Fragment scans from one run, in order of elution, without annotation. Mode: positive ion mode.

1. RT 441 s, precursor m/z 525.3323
88.0915	5
131.0727	5
134.0435	5
157.1217	4
160.1312	5
203.0945	5
204.0449	5
216.0816	5
217.0675	5
232.0803	5
249.9780	5
271.1202	4
299.3719	5
301.1149	5
306.1411	5
312.8454	5
329.1591	7
347.1670	5
355.2052	7
357.2401	6
383.1929	6
393.2436	4
408.9897	5
429.8453	5
448.2559	7
459.2361	5
481.3690	13
482.3692	5
487.3271	5
496.3294	13
496.8356	5
497.3179	5
498.9773	5
517.4995	5
522.3475	5
525.3312	100

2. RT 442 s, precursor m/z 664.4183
103.0749	4
131.0670	4
146.0291	4
158.0726	4
159.0614	4
165.1279	5
174.0876	4
176.1448	4
226.0658	4
256.1605	4
297.2404	4
319.2173	5
321.2378	4
337.2031	6
341.2507	4
343.2163	11
344.2335	5
352.3087	4
356.2149	6
365.1419	5
367.2933	4
383.2022	6
387.2586	4
428.4081	5
519.4686	5
534.2709	5
624.3387	4
625.9044	4
627.3874	5
628.4072	38
628.9078	14
629.4045	11
631.8818	4
635.4118	6
662.3986	4
664.4193	100

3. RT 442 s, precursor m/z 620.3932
206.9678	3
207.9653	3
230.1141	5
237.1899	3
250.9785	4
257.1829	3
297.2397	10
298.2424	5
301.1400	4
319.2226	3
321.2386	100
322.2437	28
327.2343	3
329.9564	3
331.9529	3
333.9485	3
341.2432	3
346.2668	4
353.9612	4
355.2122	4
357.2536	3
373.9563	3
393.9655	3
413.9743	7
415.9767	5
455.9849	3
456.9852	3
477.9878	7
540.0041	14
558.0187	4
584.3804	21
584.8868	9
585.3870	6
585.9046	3
618.4366	3
620.3923	34

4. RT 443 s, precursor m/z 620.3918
83.0170	6
131.0683	8
232.9198	6
259.1418	8
287.9485	7
289.9454	6
291.9338	6
297.2405	13
301.1367	10
304.2413	6
311.2617	6
321.2382	82
322.2475	16
331.9539	9
343.2165	8
345.2299	9
346.2705	11
347.1743	9
349.2286	6
351.9616	6
353.1969	10
357.2458	7
371.2098	7
372.1170	6
393.9672	8
415.9710	8
455.9841	6
477.9852	9
540.0049	21
541.0097	12
558.0159	12
584.3776	23
584.8810	25
585.3893	6
585.8806	8
620.3914	100

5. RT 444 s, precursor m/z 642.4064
80.9471	4
124.1254	3
131.0658	6
163.0753	3
186.0937	4
199.1477	4
214.1392	4
231.1392	4
257.1828	3
269.1531	3
296.2943	4
319.2273	5
321.2351	8
343.2212	25
344.2286	4
346.2694	13
359.1512	3
369.1729	6
370.1714	5
469.3621	7
470.3652	5
473.1988	4
489.3257	4
557.8497	4
563.3427	4
577.3909	4
606.3909	26
606.8908	21
607.3938	5
607.8941	6
613.4166	6
613.9103	4
614.1280	4
639.3744	4
639.5604	3
642.4050	100

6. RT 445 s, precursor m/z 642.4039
87.0422	3
103.0372	4
165.1227	3
173.0686	3
175.0330	3
196.1333	7
200.1054	3
214.1416	9
233.1625	3
275.1183	3
314.1909	6
321.2453	3
327.2170	6
332.1642	3
346.2689	4
351.2643	3
356.2185	5
357.2065	3
361.8688	3
367.2358	3
369.0992	4
375.2257	3
392.8544	3
398.1627	3
399.3059	3
427.3076	3
428.2761	4
437.6826	3
469.3645	3
606.3947	8
606.9012	8
607.3974	5
613.4309	4
613.9171	4
640.4113	6
642.4042	100

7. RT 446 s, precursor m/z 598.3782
87.0441	3
99.0813	3
111.0456	4
112.0492	2
117.0892	6
123.0801	2
125.0797	3
131.0886	3
144.0348	2
153.0051	3
157.0993	3
163.1490	3
175.1363	3
245.0956	2
247.2509	2
265.1890	2
284.2878	2
287.1138	3
297.1608	2
299.2571	3
301.1500	4
311.2477	5
321.2478	6
339.2761	3
343.2297	3
357.1724	2
357.2363	3
361.1829	3
403.0452	3
425.9633	3
562.3696	5
562.8717	5
563.8715	4
569.3788	4
569.8776	2
598.3774	100

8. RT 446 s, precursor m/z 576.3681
87.0423	5
108.0867	6
117.0911	8
133.1038	5
174.0955	4
175.1279	4
183.0742	4
194.1106	5
230.9943	5
293.1750	5
295.1936	4
297.2417	8
301.1439	7
342.8848	4
354.8431	5
361.1622	4
363.2166	5
368.2044	4
372.2015	4
372.8384	5
375.1952	5
416.1529	4
443.3114	4
473.4801	5
475.2727	5
512.4448	5
519.0015	5
519.3299	6
519.8368	5
540.3515	18
541.8658	9
547.3635	7
548.3638	4
573.2238	4
573.8522	5
576.3641	100

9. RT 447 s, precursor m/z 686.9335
95.0857	6
117.0941	6
122.1006	5
132.1034	6
141.0160	5
151.1077	5
155.0726	6
197.1106	5
217.0705	6
219.0697	5
233.0777	5
233.1755	5
271.1202	5
281.0491	5
286.8982	6
300.8769	6
317.2207	5
343.2247	9
373.2186	5
399.0124	7
430.2906	6
475.2770	5
479.2378	6
482.2366	6
569.7308	5
603.3182	6
650.3954	6
650.4358	6
651.3335	5
652.3994	5
657.4328	8
657.9150	8
666.3915	5
684.3856	5
684.4263	6
686.9310	100

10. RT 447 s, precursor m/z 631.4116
103.0400	40
117.0554	39
117.0904	82
243.1791	41
270.3090	37
297.2397	49
297.3185	39
307.9979	36
310.9565	37
311.2560	34
313.1946	55
315.1440	36
317.2384	35
327.1654	36
327.2229	39
333.1429	64
335.1786	39
337.2381	52
346.2647	36
391.1920	63
392.1957	47
415.2612	37
449.2304	57
507.2711	80
514.3116	49
518.7800	37
565.3132	38
599.3647	38
624.3600	54
624.4232	36
627.8778	41
628.3790	55
628.8726	55
629.3889	100

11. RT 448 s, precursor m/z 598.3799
88.0860	2
103.0402	1
117.0899	2
123.9397	1
124.0791	2
136.0698	2
145.0292	1
157.1069	1
204.0735	1
225.1225	2
245.2235	2
271.1565	1
279.1198	1
297.8538	1
299.2499	2
301.1388	7
303.1425	3
304.1468	2
321.2376	3
322.2747	2
361.2248	1
362.1797	1
363.1678	1
368.2545	1
401.2278	2
403.3530	2
419.2248	1
486.4504	1
532.7838	1
544.7068	2
556.4382	2
569.3757	7
569.8713	3
591.7487	1
591.9373	2
598.3789	100

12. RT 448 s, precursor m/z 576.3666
103.0780	3
108.0847	3
119.0816	3
131.0706	3
157.1187	3
158.1302	2
174.0616	3
175.1343	3
186.1211	3
190.1567	3
201.0771	3
259.2116	2
301.1370	4
309.1926	3
317.1506	3
317.1737	2
343.2249	2
409.1952	3
432.9136	3
434.2374	3
450.8233	2
492.2861	4
493.3365	3
504.8613	3
507.3389	2
514.2491	2
536.7374	3
540.3519	5
540.8613	7
541.4176	3
546.3645	3
547.3748	9
547.8640	5
548.8627	4
574.8595	5
576.3665	100

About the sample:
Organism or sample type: Mus musculus
Instrument: maXis
Treatment: GOS in drinking water
Time: day of treatment: d3
Method: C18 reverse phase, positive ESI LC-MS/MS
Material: feces
Treatment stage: Treatment
Keywords: Metabolomics
